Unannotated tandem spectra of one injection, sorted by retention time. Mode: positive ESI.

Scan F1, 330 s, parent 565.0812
116.9670  4
195.0371  30
268.9509  4
310.9925  7
329.0062  14
353.0548  3
371.0544  100
565.0795  9

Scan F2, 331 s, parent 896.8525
531.4885  100
534.5099  9
599.5118  5
599.5349  2
644.4756  2
809.4710  5
879.5329  3
879.7170  3

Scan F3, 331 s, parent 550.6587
59.0648  100
221.0918  36
228.1947  37
228.2054  18
532.4855  47
532.5092  56
541.9119  28

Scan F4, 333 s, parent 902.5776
339.2924  6
603.5316  5
625.5165  100
719.4922  8
767.2888  7
842.4949  4
843.4589  4
843.4962  2
885.3641  98
885.5466  17

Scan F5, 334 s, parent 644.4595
197.0379  1
399.2708  1
531.4845  5
585.3785  35
585.4337  1
644.4614  100

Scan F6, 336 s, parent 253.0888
59.0635  40
88.9377  3
114.9513  3
116.9685  62
134.9802  7
152.9896  3
195.0366  100
253.0888  9

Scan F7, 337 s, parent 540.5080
59.0637  24
89.0609  31
205.1154  7
221.1349  4
327.2048  33
496.0401  17
540.5037  100

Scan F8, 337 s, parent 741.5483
184.0697  1
531.4958  2
546.5037  4
547.5125  30
558.4781  11
558.5217  1
598.4901  3
600.5164  3
682.4749  28
741.5443  100

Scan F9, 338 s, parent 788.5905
184.0715  7
599.4965  3
601.5154  16
602.5213  24
603.5222  100
730.5343  40
786.0020  2
788.6006  4

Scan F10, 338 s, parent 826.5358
184.0719  1
513.2341  2
621.4797  2
643.4680  19
643.5146  2
739.4264  2
739.4686  1
767.4528  17
808.6047  2
826.5297  100

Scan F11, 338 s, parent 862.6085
184.0726  12
675.5145  4
677.5392  19
780.5551  2
802.4821  4
804.5467  100
862.6175  11

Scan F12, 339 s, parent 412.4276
123.1158  11
156.1373  5
212.2367  10
217.0200  26
218.0214  21
324.3284  30
375.8126  12
395.3920  33
395.4190  8
412.4243  100

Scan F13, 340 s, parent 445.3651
69.0739  11
121.1035  4
139.0739  15
195.0353  5
251.0770  18
289.2823  13
301.2201  30
399.3668  11
428.3724  12
445.3634  100

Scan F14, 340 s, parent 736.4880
184.0697  13
217.0117  4
311.2469  3
542.5125  4
577.5237  10
595.4649  89
595.5258  23
629.3055  9
677.4888  2
736.4832  100

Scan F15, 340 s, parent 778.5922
184.0731  14
355.0742  14
357.0647  11
371.1051  10
373.0977  10
573.4801  14
595.4661  77
719.4586  100
720.5385  16
743.1973  12

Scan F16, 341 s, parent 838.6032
184.0740  12
561.5211  4
651.5283  6
652.5378  7
653.5378  40
697.5072  11
780.5482  100

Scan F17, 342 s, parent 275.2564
98.9751  7
109.1014  11
113.9522  46
128.9560  22
131.9590  34
154.9788  100
217.0170  87
240.1668  16
256.9610  31
257.2418  22

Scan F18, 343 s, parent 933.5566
195.0369  7
371.0488  7
545.4997  100
695.4937  9
695.5199  2
739.4907  7
739.5280  30
739.5676  2
870.4557  2
916.4326  3

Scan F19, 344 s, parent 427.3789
123.1152  8
195.0381  5
217.0214  16
232.9891  23
262.9981  36
427.3814  100

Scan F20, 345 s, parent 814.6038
184.0732  14
755.4597  3
756.5506  100
814.5922  19

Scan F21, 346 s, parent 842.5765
59.0633  4
264.2677  2
389.3005  1
530.5262  2
548.5399  6
566.5500  2
710.5922  34
728.6018  11
808.5581  22
842.5756  100

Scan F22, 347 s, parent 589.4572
59.0631  17
123.1198  7
395.0761  6
397.0668  4
472.4044  3
516.4417  15
516.4797  1
545.4967  26
587.6802  3
589.4569  100

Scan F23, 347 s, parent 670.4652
105.0712  11
413.3219  8
533.3794  9
547.3583  3
653.4368  100
670.4670  44

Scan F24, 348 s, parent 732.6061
184.0730  52
185.0779  19
285.2421  27
313.2703  20
535.5062  25
545.4944  12
553.5225  37
666.4819  26
725.5666  14
732.6152  100

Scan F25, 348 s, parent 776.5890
184.0732  17
371.1020  3
590.5201  4
591.5291  9
635.4905  2
718.5332  100
776.5825  29

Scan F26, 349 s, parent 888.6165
184.0728  9
611.5367  100
830.5630  92
871.3681  2
871.5646  29
888.6066  17

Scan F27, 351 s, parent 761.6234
184.0737  29
703.5720  100
761.6240  13

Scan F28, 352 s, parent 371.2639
59.0630  12
116.9679  36
162.9474  28
195.0363  55
264.2638  32
329.0108  13
353.0422  14
354.3739  43
362.2618  34
371.2648  100

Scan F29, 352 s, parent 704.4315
124.9998  3
184.0738  100
185.0764  14
686.5659  2

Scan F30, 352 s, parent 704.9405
86.0979  2
125.0001  5
184.0735  100
185.0766  30
686.5642  7
702.3145  4

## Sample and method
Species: Mus musculus
Genotype: db/db diabetic
Method: positive ion mode
Material: Sciatic Nerve
Health: diabetic
Study: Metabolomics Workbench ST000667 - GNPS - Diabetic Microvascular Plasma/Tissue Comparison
